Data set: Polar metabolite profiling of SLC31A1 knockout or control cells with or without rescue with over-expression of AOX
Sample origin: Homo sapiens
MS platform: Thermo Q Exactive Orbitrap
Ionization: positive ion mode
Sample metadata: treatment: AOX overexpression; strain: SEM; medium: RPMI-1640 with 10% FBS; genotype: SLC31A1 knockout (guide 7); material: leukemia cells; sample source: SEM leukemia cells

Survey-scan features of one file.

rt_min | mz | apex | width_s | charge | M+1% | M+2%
7.52 | 303.118 | 1.2e5 | 66 | - | - | -
7.52 | 209.059 | 1.1e5 | 18 | - | - | -
7.52 | 144.029 | 6.7e4 | 34 | - | - | -
7.52 | 235.101 | 6.2e4 | 20 | - | - | -
7.52 | 567.100 | 5.7e4 | 14 | - | - | -
7.52 | 229.199 | 5.3e4 | 23 | - | - | -
7.55 | 285.071 | 1.7e5 | 70 | - | - | -
7.55 | 332.144 | 1.6e5 | 75 | - | - | -
7.55 | 281.106 | 7.4e4 | 20 | - | - | -
7.55 | 231.061 | 4.9e4 | 8 | - | - | -
7.55 | 208.154 | 4.7e4 | 14 | - | - | -
7.57 | 206.066 | 1.8e5 | 55 | - | - | -
7.57 | 195.038 | 9.6e4 | 12 | - | - | -
7.57 | 288.119 | 9.5e4 | 18 | - | - | -
7.57 | 232.129 | 9.0e4 | 30 | - | - | -
7.57 | 313.143 | 6.9e4 | 31 | - | - | -
7.57 | 135.076 | 6.3e4 | 24 | - | - | -
7.60 | 218.113 | 7.6e4 | 15 | - | - | -
7.60 | 139.087 | 5.7e4 | 6 | - | - | -
7.60 | 172.116 | 5.4e4 | 9 | - | - | -
7.60 | 75.055 | 4.3e4 | 22 | - | - | -
7.62 | 261.108 | 1.5e5 | 72 | - | - | -
7.62 | 319.112 | 1.0e5 | 66 | - | - | -
7.62 | 253.111 | 8.8e4 | 37 | - | - | -
7.62 | 120.070 | 8.6e4 | 19 | - | - | -
7.62 | 385.073 | 7.9e4 | 28 | - | - | -
7.62 | 379.097 | 6.1e4 | 17 | - | - | -
7.62 | 407.128 | 5.0e4 | 24 | - | - | -
7.62 | 355.063 | 4.9e4 | 15 | - | - | -
7.65 | 236.014 | 1.2e5 | 66 | - | - | -
7.65 | 277.090 | 9.1e4 | 46 | - | - | -
7.65 | 297.107 | 6.8e4 | 15 | - | - | -
7.65 | 459.171 | 5.5e4 | 14 | - | - | -
7.67 | 307.065 | 1.7e5 | 63 | - | - | -
7.67 | 200.055 | 9.2e4 | 103 | - | - | -
7.67 | 249.080 | 5.5e4 | 11 | - | - | -
7.67 | 174.059 | 5.4e4 | 23 | - | - | -
7.70 | 318.128 | 2.4e5 | 15 | - | - | -
7.70 | 390.102 | 1.8e5 | 51 | - | - | -
7.70 | 194.118 | 1.7e5 | 149 | - | - | -
7.70 | 200.103 | 1.3e5 | 60 | - | - | -
7.70 | 447.112 | 1.3e5 | 28 | - | - | -
7.70 | 367.016 | 1.1e5 | 6 | - | - | -
7.70 | 385.134 | 1.1e5 | 17 | - | - | -
7.70 | 144.102 | 9.5e4 | 18 | - | - | -
7.70 | 448.118 | 8.7e4 | 9 | - | - | -
7.70 | 212.055 | 8.2e4 | 16 | - | - | -
7.70 | 265.129 | 8.1e4 | 15 | - | - | -
7.70 | 361.074 | 7.6e4 | 8 | - | - | -
7.70 | 413.067 | 7.2e4 | 20 | - | - | -
7.70 | 346.112 | 7.1e4 | 16 | - | - | -
7.70 | 316.112 | 6.5e4 | 10 | - | - | -
7.70 | 387.089 | 6.0e4 | 23 | - | - | -
7.70 | 140.082 | 5.9e4 | 11 | - | - | -
7.70 | 362.043 | 5.5e4 | 23 | - | - | -
7.72 | 246.097 | 2.8e5 | 24 | - | - | -
7.72 | 220.129 | 7.3e4 | 27 | - | - | -
7.72 | 140.034 | 6.2e4 | 14 | - | - | -
7.72 | 170.045 | 5.7e4 | 15 | - | - | -
7.75 | 391.086 | 2.4e5 | 25 | - | - | -
7.75 | 158.092 | 2.1e5 | 24 | - | - | -
7.75 | 256.045 | 8.1e4 | 9 | - | - | -
7.75 | 344.058 | 7.3e4 | 30 | - | - | -
7.75 | 157.050 | 4.5e4 | 8 | - | - | -
7.77 | 173.092 | 3.9e5 | 21 | - | - | -
7.77 | 273.119 | 2.7e5 | 39 | - | - | -
7.77 | 415.083 | 1.3e5 | 25 | - | - | -
7.77 | 346.087 | 1.0e5 | 22 | - | - | -
7.80 | 316.063 | 1.1e5 | 54 | - | - | -
7.80 | 217.071 | 8.9e4 | 48 | - | - | -
7.80 | 520.105 | 6.0e4 | 6 | - | - | -
7.80 | 251.124 | 5.0e4 | 18 | - | - | -
7.80 | 460.203 | 4.7e4 | 28 | - | - | -
7.82 | 277.074 | 1.4e5 | 34 | - | - | -
7.82 | 244.129 | 1.3e5 | 19 | - | - | -
7.82 | 213.123 | 1.2e5 | 73 | - | - | -
7.82 | 306.074 | 8.7e4 | 9 | - | - | -
7.82 | 292.083 | 8.4e4 | 12 | - | - | -
7.82 | 412.097 | 6.6e4 | 7 | - | - | -
7.82 | 301.065 | 5.9e4 | 13 | - | - | -
7.85 | 359.038 | 2.0e5 | 9 | - | - | -
7.85 | 403.097 | 1.7e5 | 43 | - | - | -
7.85 | 349.086 | 1.7e5 | 60 | - | - | -
7.85 | 352.123 | 7.4e4 | 16 | - | - | -
7.85 | 347.107 | 6.6e4 | 10 | - | - | -
7.87 | 102.128 | 2.1e5 | 31 | - | - | -
7.87 | 264.107 | 1.4e5 | 37 | - | - | -
7.87 | 434.079 | 1.1e5 | 7 | - | - | -
7.87 | 528.101 | 8.4e4 | 6 | - | - | -
7.87 | 373.075 | 7.4e4 | 27 | - | - | -
7.87 | 336.128 | 6.6e4 | 31 | - | - | -
7.87 | 394.104 | 6.1e4 | 7 | - | - | -
7.90 | 376.133 | 2.7e5 | 58 | - | - | -
7.90 | 195.061 | 2.3e5 | 45 | - | - | -
7.90 | 196.060 | 2.2e5 | 34 | - | - | -
7.90 | 272.088 | 2.0e5 | 19 | - | - | -
7.90 | 330.129 | 1.5e5 | 66 | - | - | -
7.90 | 360.139 | 1.4e5 | 96 | - | - | -
7.90 | 228.098 | 1.2e5 | 84 | - | - | -
7.90 | 178.123 | 1.2e5 | 36 | - | - | -
